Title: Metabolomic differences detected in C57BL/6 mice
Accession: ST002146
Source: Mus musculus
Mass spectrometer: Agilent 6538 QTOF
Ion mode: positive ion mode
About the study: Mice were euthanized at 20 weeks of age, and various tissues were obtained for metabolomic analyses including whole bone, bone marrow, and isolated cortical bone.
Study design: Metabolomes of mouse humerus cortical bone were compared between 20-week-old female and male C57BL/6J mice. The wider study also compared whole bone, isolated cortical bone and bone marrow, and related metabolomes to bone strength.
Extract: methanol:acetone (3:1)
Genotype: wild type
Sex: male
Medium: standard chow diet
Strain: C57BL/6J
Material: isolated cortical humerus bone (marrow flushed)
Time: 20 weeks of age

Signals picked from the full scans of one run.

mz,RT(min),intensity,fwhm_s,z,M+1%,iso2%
746.862,2.39,1.8e3,11,-,-,-
729.861,2.39,1.7e3,19,-,-,-
881.831,2.39,1.6e3,10,-,-,-
351.024,2.39,1.4e3,8,-,-,-
287.961,2.41,7.8e3,27,-,-,-
175.952,2.41,6.6e3,22,-,-,-
481.879,2.41,4.8e3,11,-,-,-
396.904,2.41,4.2e3,23,-,-,-
345.902,2.41,3.8e3,19,-,-,-
685.842,2.41,3.2e3,16,-,-,-
702.831,2.41,3.1e3,5,-,-,-
372.943,2.41,2.9e3,20,-,-,-
440.929,2.41,2.6e3,19,-,-,-
753.826,2.41,2.6e3,15,-,-,-
642.336,2.41,2.4e3,14,-,-,-
661.873,2.41,2.1e3,8,-,-,-
347.164,2.41,2.1e3,12,-,-,-
343.126,2.41,2.0e3,22,-,-,-
817.457,2.41,1.8e3,14,-,-,-
929.593,2.44,1.1e4,14,1,49,19
260.925,2.44,6.2e3,22,-,-,-
464.885,2.44,5.3e3,18,-,-,-
963.553,2.44,4.8e3,10,1,52,-
554.364,2.44,4.3e3,33,-,-,-
328.910,2.44,3.5e3,16,-,-,-
311.923,2.44,3.4e3,26,-,-,-
644.886,2.44,2.8e3,19,-,-,-
821.808,2.44,2.3e3,12,-,-,-
770.812,2.44,2.2e3,11,-,-,-
712.871,2.44,2.1e3,16,-,-,-
865.838,2.44,2.0e3,18,-,-,-
230.097,2.44,1.7e3,11,-,-,-
813.842,2.44,1.6e3,14,-,-,-
217.097,2.46,1.2e4,53,-,-,-
275.107,2.46,5.2e3,19,-,-,-
189.067,2.46,4.5e3,14,-,-,-
183.010,2.46,4.3e3,34,-,-,-
511.209,2.46,4.1e3,16,-,-,-
467.287,2.46,2.8e3,31,-,-,-
234.103,2.46,2.7e3,12,-,-,-
423.934,2.46,2.4e3,22,-,-,-
551.624,2.46,2.4e3,30,-,-,-
957.784,2.46,2.3e3,10,-,-,-
161.132,2.46,2.2e3,11,-,-,-
848.845,2.46,2.1e3,16,-,-,-
780.857,2.46,2.1e3,20,-,-,-
950.817,2.46,2.0e3,14,-,-,-
592.891,2.46,1.8e3,8,-,-,-
949.819,2.46,1.5e3,12,-,-,-
967.816,2.46,1.4e3,12,-,-,-
160.132,2.48,9.8e3,15,-,-,-
447.894,2.48,6.0e3,18,-,-,-
532.877,2.48,4.1e3,18,-,-,-
414.237,2.48,4.0e3,12,-,-,-
314.995,2.48,3.9e3,10,-,-,-
600.860,2.48,3.6e3,19,-,-,-
1001.552,2.48,2.8e3,14,-,-,-
228.118,2.48,2.7e3,18,-,-,-
668.853,2.48,2.6e3,15,-,-,-
719.843,2.48,2.6e3,8,-,-,-
797.849,2.48,2.2e3,12,-,-,-
1001.815,2.48,1.5e3,10,-,-,-
551.305,2.50,9.5e3,18,2,68,-
901.538,2.50,5.2e3,11,1,48,-
423.211,2.50,4.9e3,15,-,-,-
154.082,2.50,4.5e3,19,-,-,-
379.907,2.50,3.9e3,16,-,-,-
491.924,2.50,3.3e3,23,-,-,-
804.819,2.50,3.2e3,14,-,-,-
216.918,2.50,3.1e3,19,-,-,-
651.855,2.50,3.1e3,15,-,-,-
405.164,2.50,2.7e3,16,-,-,-
695.878,2.50,2.6e3,12,-,-,-
439.141,2.50,2.6e3,11,-,-,-
287.142,2.50,2.5e3,19,-,-,-
872.806,2.50,2.3e3,14,-,-,-
627.892,2.50,2.3e3,14,-,-,-
315.156,2.50,2.1e3,26,-,-,-
319.953,2.50,2.1e3,11,-,-,-
157.140,2.50,2.0e3,16,-,-,-
297.974,2.50,2.0e3,10,-,-,-
1079.620,2.50,1.8e3,25,-,-,-
344.222,2.53,1.1e4,16,-,-,-
861.487,2.53,7.1e3,8,1,49,-
462.264,2.53,6.2e3,8,2,42,-
430.908,2.53,5.2e3,10,-,-,-
434.750,2.53,4.7e3,11,-,-,-
583.873,2.53,3.3e3,15,-,-,-
1035.629,2.53,2.9e3,33,1,61,-
559.913,2.53,2.8e3,16,-,-,-
294.932,2.53,2.7e3,14,-,-,-
533.840,2.53,2.6e3,12,-,-,-
554.863,2.53,2.4e3,14,-,-,-
548.842,2.53,2.4e3,15,-,-,-
557.874,2.53,2.4e3,7,-,-,-
634.865,2.53,2.3e3,5,-,-,-
855.818,2.53,2.0e3,10,-,-,-
256.957,2.53,1.8e3,10,-,-,-
475.298,2.53,1.8e3,16,-,-,-
116.102,2.55,1.2e4,18,-,-,-
123.939,2.55,5.1e3,16,-,-,-
286.965,2.55,5.1e3,11,-,-,-
550.620,2.55,4.7e3,46,-,-,-
362.917,2.55,4.6e3,15,-,-,-
465.260,2.55,3.5e3,23,-,-,-
259.909,2.55,3.5e3,12,-,-,-
577.219,2.55,3.3e3,10,-,-,-
387.941,2.55,2.4e3,10,-,-,-
438.937,2.55,2.4e3,7,-,-,-
455.158,2.55,2.3e3,18,-,-,-
566.880,2.55,2.3e3,8,-,-,-
695.888,2.55,2.2e3,12,-,-,-
274.121,2.55,2.1e3,15,-,-,-
562.351,2.55,2.0e3,11,-,-,-
455.923,2.55,1.9e3,5,-,-,-
575.900,2.55,1.7e3,8,-,-,-
200.970,2.57,1.2e4,46,-,-,-
212.140,2.57,1.2e4,74,-,-,-
302.965,2.57,5.5e3,10,-,-,-
385.171,2.57,4.7e3,16,-,-,-
268.958,2.57,4.6e3,18,-,-,-
532.347,2.57,4.2e3,8,-,-,-
493.306,2.57,3.6e3,19,-,-,-
474.934,2.57,3.1e3,8,-,-,-
250.950,2.57,3.0e3,7,-,-,-
106.948,2.57,2.9e3,8,-,-,-
574.315,2.57,2.3e3,5,-,-,-
542.919,2.57,2.0e3,7,-,-,-
263.070,2.57,1.9e3,8,-,-,-
548.834,2.57,1.7e3,8,-,-,-
165.135,2.57,1.6e3,12,-,-,-
212.997,2.59,1.2e4,14,-,-,-
595.332,2.59,6.1e3,18,-,-,-
242.922,2.59,6.1e3,11,-,-,-
1007.579,2.59,3.9e3,14,1,56,-
326.373,2.59,3.9e3,38,-,-,-
540.846,2.59,3.4e3,19,-,-,-
415.186,2.59,2.8e3,11,-,-,-
701.329,2.59,2.5e3,10,-,-,-
603.814,2.59,2.3e3,18,-,-,-
527.328,2.59,1.9e3,12,-,-,-
414.974,2.59,1.7e3,5,-,-,-
555.232,2.62,7.9e3,15,-,-,-
396.211,2.62,6.5e3,14,-,-,-
504.820,2.62,4.7e3,14,2,75,-
461.188,2.62,4.2e3,11,-,-,-
526.833,2.62,3.5e3,29,2,49,-
178.986,2.62,3.2e3,14,-,-,-
556.298,2.62,2.8e3,11,-,-,-
194.161,2.62,2.3e3,8,-,-,-
449.279,2.62,2.2e3,30,-,-,-
332.325,2.64,9.7e3,38,1,29,-
361.005,2.64,7.8e3,8,-,-,-
505.797,2.64,5.8e3,10,-,-,-
685.350,2.64,4.4e3,19,-,-,-
518.334,2.64,3.8e3,34,-,-,-
493.043,2.64,3.0e3,8,-,-,-
611.314,2.64,2.7e3,26,-,-,-
289.155,2.64,2.4e3,5,-,-,-
325.243,2.64,1.8e3,15,-,-,-
169.032,2.64,1.7e3,15,-,-,-
407.014,2.66,1.1e4,7,-,-,-
160.127,2.66,9.7e3,8,-,-,-
497.044,2.66,4.6e3,7,-,-,-
495.827,2.66,3.4e3,5,-,-,-
270.311,2.66,3.4e3,34,-,-,-
464.248,2.66,3.2e3,18,2,57,-
519.023,2.66,3.1e3,5,-,-,-
625.385,2.66,2.8e3,8,-,-,-
489.298,2.66,2.8e3,29,-,-,-
517.004,2.66,2.6e3,8,-,-,-
198.978,2.66,2.6e3,38,-,-,-
736.038,2.66,2.5e3,7,-,-,-
529.030,2.66,2.4e3,5,-,-,-
103.092,2.66,2.1e3,18,-,-,-
761.129,2.68,1.3e4,23,1,40,-
484.279,2.68,1.1e4,19,2,58,-
605.267,2.68,1.1e4,12,1,25,-
629.086,2.68,1.1e4,10,1,27,-
339.022,2.68,9.5e3,8,-,-,-
304.292,2.68,9.0e3,38,-,-,-
472.066,2.68,7.9e3,11,-,-,-
573.315,2.68,7.8e3,33,2,63,-
787.099,2.68,6.9e3,12,-,-,-
412.180,2.68,6.8e3,16,-,-,-
581.304,2.68,5.6e3,12,2,63,-
298.340,2.68,4.7e3,41,-,-,-
576.376,2.68,4.4e3,14,2,60,-
503.056,2.68,4.2e3,8,-,-,-
829.112,2.68,4.1e3,8,-,-,-
809.087,2.68,4.0e3,7,-,-,-
381.033,2.68,3.3e3,11,-,-,-
624.029,2.68,3.1e3,10,-,-,-
739.079,2.68,3.1e3,38,-,-,-
473.813,2.68,3.1e3,18,-,-,-
972.634,2.68,2.9e3,20,-,-,-
661.068,2.68,2.7e3,27,-,-,-
872.078,2.68,2.3e3,5,-,-,-
621.243,2.68,2.2e3,11,-,-,-
451.242,2.68,2.0e3,12,-,-,-
